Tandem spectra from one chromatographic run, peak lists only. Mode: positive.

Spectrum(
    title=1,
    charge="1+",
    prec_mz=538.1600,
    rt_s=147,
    peaks={113.964: 2, 133.993: 2, 149.045: 78, 150.049: 4, 151.042: 20, 167.055: 24, 169.051: 5, 221.040: 2, 221.084: 9, 223.066: 12, 225.046: 4, 239.096: 5, 241.092: 4, 269.252: 2, 281.051: 43, 282.051: 24, 283.048: 53, 299.061: 92, 300.062: 39, 301.059: 100, 328.963: 3, 342.020: 3, 343.015: 8, 344.976: 10, 345.977: 8, 346.974: 32, 357.063: 4, 359.029: 11, 360.032: 6, 361.026: 21, 415.037: 7, 416.037: 12, 417.034: 70, 449.932: 2}
)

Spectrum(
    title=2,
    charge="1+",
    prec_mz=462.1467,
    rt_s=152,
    peaks={205.226: 3, 213.155: 2, 333.409: 3, 347.209: 2, 355.243: 3, 381.354: 6, 399.358: 4, 400.270: 5, 402.161: 3, 416.368: 3, 417.411: 10, 418.308: 5, 426.689: 2, 427.325: 4, 443.691: 5, 444.362: 17, 445.188: 100}
)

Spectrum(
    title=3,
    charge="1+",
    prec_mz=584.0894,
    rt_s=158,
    peaks={184.122: 13, 329.795: 14, 349.278: 7, 364.324: 5, 369.262: 5, 405.091: 43, 410.393: 11, 469.120: 6, 476.353: 5, 479.195: 6, 480.447: 11, 485.914: 9, 493.588: 6, 502.604: 7, 503.358: 7, 504.108: 10, 505.016: 11, 512.953: 7, 521.297: 16, 524.060: 16, 525.035: 8, 527.268: 25, 537.470: 5, 539.398: 25, 542.367: 8, 545.025: 5, 549.315: 15, 553.264: 5, 562.863: 7, 565.455: 44, 566.561: 83, 567.521: 77, 570.406: 5, 573.077: 31, 575.015: 25, 576.071: 100}
)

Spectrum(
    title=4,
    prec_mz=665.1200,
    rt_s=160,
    peaks={524.105: 30, 525.129: 70, 542.131: 43, 543.114: 100, 543.715: 4, 552.522: 5, 553.509: 3, 607.450: 5, 608.565: 41, 609.622: 22, 646.800: 4, 647.576: 6, 648.528: 4, 656.711: 3}
)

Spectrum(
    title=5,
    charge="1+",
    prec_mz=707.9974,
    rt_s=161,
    peaks={347.156: 5, 350.280: 4, 454.035: 5, 464.379: 5, 490.231: 4, 557.923: 5, 570.872: 5, 577.380: 5, 585.396: 7, 588.405: 4, 591.455: 7, 602.578: 9, 610.394: 6, 627.552: 6, 628.371: 7, 630.537: 4, 633.016: 6, 645.592: 18, 646.749: 13, 649.359: 7, 655.429: 4, 661.979: 8, 663.523: 88, 664.334: 8, 672.665: 12, 673.464: 26, 674.461: 7, 675.511: 6, 676.451: 6, 684.475: 7, 689.395: 18, 690.346: 68, 691.466: 100, 697.340: 11, 699.436: 18, 700.141: 5}
)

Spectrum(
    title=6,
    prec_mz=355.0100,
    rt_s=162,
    peaks={103.127: 4, 161.091: 6, 162.169: 5, 166.072: 4, 167.158: 3, 210.210: 3, 225.214: 4, 231.224: 3, 237.209: 4, 239.275: 8, 241.177: 4, 249.250: 3, 253.250: 5, 254.203: 7, 255.146: 4, 261.060: 22, 263.303: 3, 267.170: 5, 279.186: 5, 281.214: 7, 292.243: 5, 293.213: 3, 295.102: 5, 297.241: 3, 299.210: 15, 309.205: 16, 310.186: 16, 311.189: 24, 319.246: 10, 323.266: 12, 327.254: 4, 336.273: 32, 337.224: 100, 338.119: 12, 346.108: 3, 346.810: 12}
)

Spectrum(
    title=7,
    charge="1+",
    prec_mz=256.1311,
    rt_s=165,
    peaks={98.097: 2, 156.138: 12, 174.149: 100, 256.131: 25}
)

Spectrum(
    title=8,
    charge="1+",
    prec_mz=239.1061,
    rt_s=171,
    peaks={131.145: 28, 132.094: 18, 133.098: 45, 133.858: 19, 135.965: 3, 152.165: 14, 153.106: 26, 154.151: 19, 161.079: 13, 165.087: 9, 169.118: 6, 179.179: 100, 193.184: 8, 197.139: 98, 207.221: 17, 211.167: 21, 221.214: 43}
)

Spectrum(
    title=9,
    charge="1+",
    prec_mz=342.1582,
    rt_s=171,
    peaks={201.184: 2, 213.001: 20, 239.148: 5, 240.154: 2, 256.191: 3, 279.174: 4, 281.177: 5, 286.208: 5, 296.187: 3, 297.181: 20, 298.228: 4, 306.285: 2, 307.237: 4, 310.153: 5, 323.400: 4, 324.252: 44, 325.138: 100, 333.652: 2}
)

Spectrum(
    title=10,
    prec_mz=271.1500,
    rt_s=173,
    peaks={123.144: 3, 141.029: 8, 153.066: 5, 158.048: 3, 167.187: 4, 169.035: 12, 179.055: 4, 191.134: 2, 195.089: 4, 197.044: 21, 207.172: 3, 211.096: 7, 215.009: 7, 217.187: 3, 225.113: 100, 235.131: 17, 239.172: 2, 251.254: 3, 252.184: 5, 253.137: 49}
)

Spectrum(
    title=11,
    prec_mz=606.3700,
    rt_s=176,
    peaks={265.307: 4, 571.380: 8, 588.290: 5, 589.467: 100, 597.959: 42}
)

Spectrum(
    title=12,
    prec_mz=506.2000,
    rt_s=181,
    peaks={108.044: 11, 133.086: 3, 136.062: 48, 173.950: 2, 239.106: 89, 268.104: 100, 488.950: 11}
)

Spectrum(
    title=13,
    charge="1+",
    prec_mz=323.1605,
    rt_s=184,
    peaks={221.071: 22, 239.077: 100, 239.875: 3, 277.144: 3, 287.263: 2, 304.199: 3, 305.154: 17}
)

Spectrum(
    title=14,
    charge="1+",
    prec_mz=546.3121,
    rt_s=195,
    peaks={123.052: 4, 141.013: 4, 157.074: 2, 165.053: 3, 171.110: 19, 385.417: 2, 395.406: 2, 425.416: 5, 443.410: 6, 458.451: 3, 459.440: 3, 461.306: 3, 465.394: 2, 469.280: 2, 477.392: 5, 479.298: 12, 483.389: 13, 487.438: 3, 488.402: 2, 493.241: 7, 497.367: 3, 499.389: 9, 500.371: 73, 501.390: 100, 502.532: 2, 503.482: 3, 510.498: 3, 511.428: 16, 514.415: 9, 515.566: 3, 523.647: 4, 527.490: 6, 528.416: 51, 529.375: 40, 534.705: 5, 537.470: 42}
)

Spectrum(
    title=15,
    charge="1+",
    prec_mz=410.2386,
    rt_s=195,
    peaks={95.124: 8, 97.087: 13, 99.028: 11, 101.064: 6, 109.091: 7, 113.049: 6, 115.040: 9, 123.030: 18, 125.033: 11, 137.153: 5, 139.032: 4, 141.085: 12, 151.132: 4, 155.112: 6, 157.000: 8, 165.134: 9, 169.076: 8, 171.130: 11, 195.087: 4, 227.140: 15, 228.173: 6, 271.171: 7, 278.283: 6, 295.271: 5, 329.194: 6, 347.188: 9, 352.280: 5, 365.222: 6, 374.397: 4, 375.292: 19, 377.228: 23, 378.218: 23, 391.327: 13, 392.274: 100, 393.255: 12, 400.713: 3}
)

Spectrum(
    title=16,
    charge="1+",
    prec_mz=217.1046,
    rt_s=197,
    peaks={59.089: 3, 96.105: 23, 98.106: 78, 111.053: 6, 123.057: 10, 125.035: 18, 127.074: 19, 135.104: 38, 136.128: 3, 138.142: 61, 138.815: 11, 142.188: 9, 153.117: 21, 155.075: 49, 156.139: 80, 169.855: 21, 172.054: 21, 185.148: 10, 186.100: 20, 187.141: 100, 199.119: 45, 200.155: 8}
)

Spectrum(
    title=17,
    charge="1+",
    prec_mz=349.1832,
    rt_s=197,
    peaks={123.051: 4, 157.085: 3, 161.038: 6, 198.992: 3, 231.041: 3, 235.090: 7, 248.182: 2, 249.160: 6, 251.176: 3, 260.984: 6, 267.017: 100, 268.001: 9, 271.262: 2, 274.253: 5, 289.130: 20, 291.177: 13, 296.159: 23, 312.999: 11, 316.261: 2, 317.172: 14, 317.865: 4, 319.249: 6, 330.292: 3, 331.286: 9, 332.338: 8, 340.102: 22, 340.738: 7}
)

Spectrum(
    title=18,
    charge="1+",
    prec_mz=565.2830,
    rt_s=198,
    peaks={339.161: 2, 343.246: 3, 401.190: 8, 403.353: 2, 417.283: 2, 477.348: 4, 483.222: 11, 491.264: 6, 505.335: 3, 547.357: 23, 548.390: 100, 549.404: 3, 556.495: 10}
)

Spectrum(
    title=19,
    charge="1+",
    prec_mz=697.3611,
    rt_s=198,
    peaks={369.160: 3, 433.092: 3, 451.222: 3, 531.034: 5, 532.454: 10, 533.097: 100, 534.113: 4, 599.528: 9, 613.260: 3, 614.471: 5, 615.109: 85, 616.114: 8, 623.555: 3, 637.071: 8, 679.625: 7, 680.540: 46, 689.008: 3}
)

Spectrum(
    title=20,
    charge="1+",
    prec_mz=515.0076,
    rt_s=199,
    peaks={104.992: 39, 186.995: 100, 268.998: 52}
)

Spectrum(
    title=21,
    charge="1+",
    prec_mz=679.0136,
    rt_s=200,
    peaks={104.992: 37, 105.921: 2, 106.918: 3, 109.963: 3, 143.147: 2, 186.995: 100, 207.196: 3, 237.275: 3, 248.911: 2, 268.998: 76, 442.188: 2, 579.524: 3, 630.347: 3}
)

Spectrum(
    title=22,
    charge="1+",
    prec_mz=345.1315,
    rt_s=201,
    peaks={104.992: 1, 123.042: 2, 137.057: 1, 154.040: 1, 180.894: 8, 197.078: 1, 199.036: 4, 213.052: 20, 213.108: 2, 271.094: 40, 315.084: 2, 345.130: 100}
)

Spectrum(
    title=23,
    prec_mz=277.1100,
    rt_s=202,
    peaks={103.948: 4, 123.064: 10, 127.094: 3, 149.079: 27, 149.935: 12, 152.973: 4, 159.167: 8, 162.171: 10, 163.078: 7, 165.107: 8, 171.147: 45, 173.953: 4, 177.002: 8, 178.988: 15, 181.156: 28, 182.073: 6, 189.148: 28, 191.032: 4, 193.993: 6, 195.133: 67, 196.894: 7, 209.048: 3, 213.171: 7, 216.233: 5, 217.100: 13, 219.210: 29, 221.138: 13, 230.254: 4, 232.177: 6, 233.172: 12, 242.121: 33, 243.257: 20, 245.141: 79, 249.172: 15, 259.246: 100, 260.275: 70}
)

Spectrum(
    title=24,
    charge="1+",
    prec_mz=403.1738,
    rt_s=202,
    peaks={123.041: 3, 137.057: 3, 154.039: 3, 181.083: 1, 183.061: 1, 195.078: 3, 195.099: 2, 197.057: 6, 197.078: 4, 199.036: 14, 207.014: 1, 211.073: 2, 211.093: 2, 212.842: 3, 213.051: 3, 255.119: 3, 271.094: 53, 329.135: 12, 373.125: 2, 403.172: 100}
)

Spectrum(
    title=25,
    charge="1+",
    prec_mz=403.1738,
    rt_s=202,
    peaks={195.108: 3, 197.106: 12, 199.085: 13, 211.081: 10, 213.114: 5, 255.139: 5, 269.187: 2, 271.117: 100, 311.259: 3, 313.169: 3, 329.191: 39, 343.211: 2, 345.171: 5}
)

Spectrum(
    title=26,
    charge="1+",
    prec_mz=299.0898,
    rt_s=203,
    peaks={138.118: 2, 140.177: 6, 141.061: 3, 195.059: 2, 211.109: 5, 217.066: 17, 225.062: 100, 225.981: 3, 241.157: 4, 267.215: 2, 281.184: 11}
)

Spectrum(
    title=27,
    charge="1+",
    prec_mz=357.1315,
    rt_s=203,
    peaks={123.041: 1, 130.046: 1, 137.057: 2, 140.143: 2, 148.856: 1, 190.872: 1, 197.057: 3, 197.079: 2, 198.864: 1, 199.037: 5, 209.078: 5, 214.836: 1, 223.073: 4, 225.052: 19, 269.078: 1, 269.137: 1, 274.792: 1, 283.094: 25, 311.770: 1, 325.105: 1, 357.130: 100}
)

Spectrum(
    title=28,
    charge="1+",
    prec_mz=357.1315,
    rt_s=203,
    peaks={137.009: 3, 154.057: 2, 197.070: 4, 199.004: 10, 209.017: 13, 223.078: 3, 224.988: 33, 227.115: 4, 239.156: 2, 269.136: 10, 275.049: 5, 283.045: 100, 297.158: 5, 299.080: 2, 311.235: 2, 325.204: 5, 327.164: 3, 339.242: 7, 348.669: 9}
)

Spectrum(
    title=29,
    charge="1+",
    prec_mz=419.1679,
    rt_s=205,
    peaks={153.036: 2, 195.063: 2, 197.012: 4, 210.940: 5, 213.029: 29, 227.048: 17, 271.088: 43, 285.162: 6, 287.078: 31, 327.205: 9, 329.185: 3, 345.119: 100, 345.848: 3, 361.133: 2, 385.216: 3, 387.251: 13, 401.081: 5}
)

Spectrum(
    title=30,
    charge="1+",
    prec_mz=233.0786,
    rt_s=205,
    peaks={105.121: 4, 113.101: 6, 116.153: 4, 123.062: 4, 128.012: 20, 128.957: 5, 130.049: 10, 136.940: 13, 140.169: 3, 142.161: 3, 147.162: 4, 148.999: 6, 151.067: 8, 157.053: 5, 158.204: 3, 159.008: 25, 160.040: 8, 169.133: 15, 169.930: 6, 172.127: 6, 173.014: 20, 175.057: 17, 177.157: 14, 185.074: 4, 186.142: 4, 187.237: 27, 188.168: 8, 189.125: 69, 197.099: 14, 198.215: 7, 200.202: 6, 202.159: 3, 204.942: 9, 215.123: 100, 216.111: 54, 216.968: 4}
)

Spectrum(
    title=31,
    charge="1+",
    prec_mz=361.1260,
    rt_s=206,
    peaks={126.148: 2, 142.154: 2, 145.066: 2, 155.046: 3, 155.067: 3, 172.097: 8, 191.040: 2, 192.157: 2, 207.014: 3, 208.924: 2, 213.052: 60, 213.110: 3, 227.068: 4, 229.083: 10, 255.122: 4, 271.094: 10, 273.092: 4, 281.291: 2, 287.089: 69, 287.126: 5, 287.148: 2, 327.069: 2, 329.101: 4, 361.128: 100}
)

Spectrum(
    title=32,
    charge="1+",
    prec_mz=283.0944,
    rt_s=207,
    peaks={89.011: 33, 97.099: 3, 123.035: 15, 133.047: 45, 135.102: 3, 137.036: 3, 140.153: 10, 150.022: 14, 151.081: 14, 151.963: 4, 155.078: 2, 169.081: 4, 177.065: 74, 181.077: 5, 191.031: 3, 195.069: 19, 199.121: 3, 205.126: 9, 209.076: 39, 210.170: 3, 212.226: 2, 221.173: 9, 222.059: 2, 223.140: 21, 224.150: 5, 225.012: 45, 233.164: 2, 237.259: 9, 239.151: 18, 240.145: 3, 241.283: 4, 247.248: 15, 251.221: 10, 255.274: 3, 265.144: 100, 266.126: 10}
)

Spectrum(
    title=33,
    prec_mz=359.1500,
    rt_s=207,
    peaks={123.041: 6, 137.057: 4, 191.040: 66, 196.869: 3, 197.056: 1, 197.078: 3, 199.037: 3, 211.094: 3, 227.068: 9, 271.094: 28, 285.112: 5, 359.146: 100}
)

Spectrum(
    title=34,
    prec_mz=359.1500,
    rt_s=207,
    peaks={122.996: 4, 137.091: 4, 139.085: 2, 140.117: 2, 191.049: 18, 197.157: 8, 211.133: 7, 227.088: 24, 229.059: 3, 255.203: 3, 271.129: 100, 271.949: 2, 285.142: 37, 298.724: 2, 301.236: 2, 311.278: 2, 313.124: 2, 314.142: 4, 315.095: 2, 327.404: 3, 341.317: 10, 342.272: 9}
)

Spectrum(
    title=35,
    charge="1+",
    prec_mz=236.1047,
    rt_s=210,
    peaks={97.119: 13, 146.064: 2, 178.113: 3, 217.244: 3, 218.275: 11, 219.139: 100}
)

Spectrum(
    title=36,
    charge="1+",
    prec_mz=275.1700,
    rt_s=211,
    peaks={131.080: 54, 140.142: 54, 158.093: 53, 174.003: 64, 212.138: 60, 217.081: 100, 229.124: 61}
)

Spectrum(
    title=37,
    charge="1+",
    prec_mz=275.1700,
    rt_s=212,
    peaks={59.022: 100, 135.147: 3, 137.074: 2, 142.188: 3, 160.087: 3, 162.193: 2, 171.010: 9, 172.204: 2, 174.033: 3, 175.067: 2, 179.108: 7, 184.025: 3, 191.150: 3, 197.073: 4, 202.140: 3, 209.136: 2, 212.211: 4, 217.071: 12, 218.177: 4, 229.194: 4, 230.078: 3, 231.210: 9, 232.174: 3, 233.100: 6, 239.225: 7, 240.162: 12, 242.047: 2, 243.256: 3, 247.114: 6, 257.196: 51, 258.139: 38}
)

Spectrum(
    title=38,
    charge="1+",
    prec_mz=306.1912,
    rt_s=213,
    peaks={90.104: 5, 115.125: 4, 134.124: 3, 159.169: 12, 165.087: 4, 173.062: 2, 177.104: 60, 217.838: 2, 231.063: 4, 232.225: 12, 243.204: 12, 260.170: 4, 261.209: 3, 262.173: 2, 270.117: 2, 271.270: 2, 274.243: 2, 288.175: 100, 289.193: 8, 298.702: 4}
)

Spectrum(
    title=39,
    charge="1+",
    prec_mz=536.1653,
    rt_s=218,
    peaks={149.045: 46, 167.055: 17, 221.084: 9, 223.063: 10, 225.043: 3, 239.095: 6, 281.051: 53, 299.061: 100, 341.017: 7, 344.976: 20, 355.070: 3, 359.028: 15, 415.036: 40, 503.107: 2}
)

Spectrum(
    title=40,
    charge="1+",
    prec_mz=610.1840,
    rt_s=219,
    peaks={149.045: 15, 167.055: 6, 221.084: 25, 225.043: 3, 239.094: 14, 281.051: 10, 285.009: 28, 299.061: 21, 344.976: 5, 355.070: 100, 400.985: 9, 415.036: 9, 418.995: 8, 489.054: 2}
)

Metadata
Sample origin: Homo sapiens
Instrument: LTQ Orbitrap Velos
Treatment: mock infection
Time: 36 h
Material: primary human airway epithelial cells
Method: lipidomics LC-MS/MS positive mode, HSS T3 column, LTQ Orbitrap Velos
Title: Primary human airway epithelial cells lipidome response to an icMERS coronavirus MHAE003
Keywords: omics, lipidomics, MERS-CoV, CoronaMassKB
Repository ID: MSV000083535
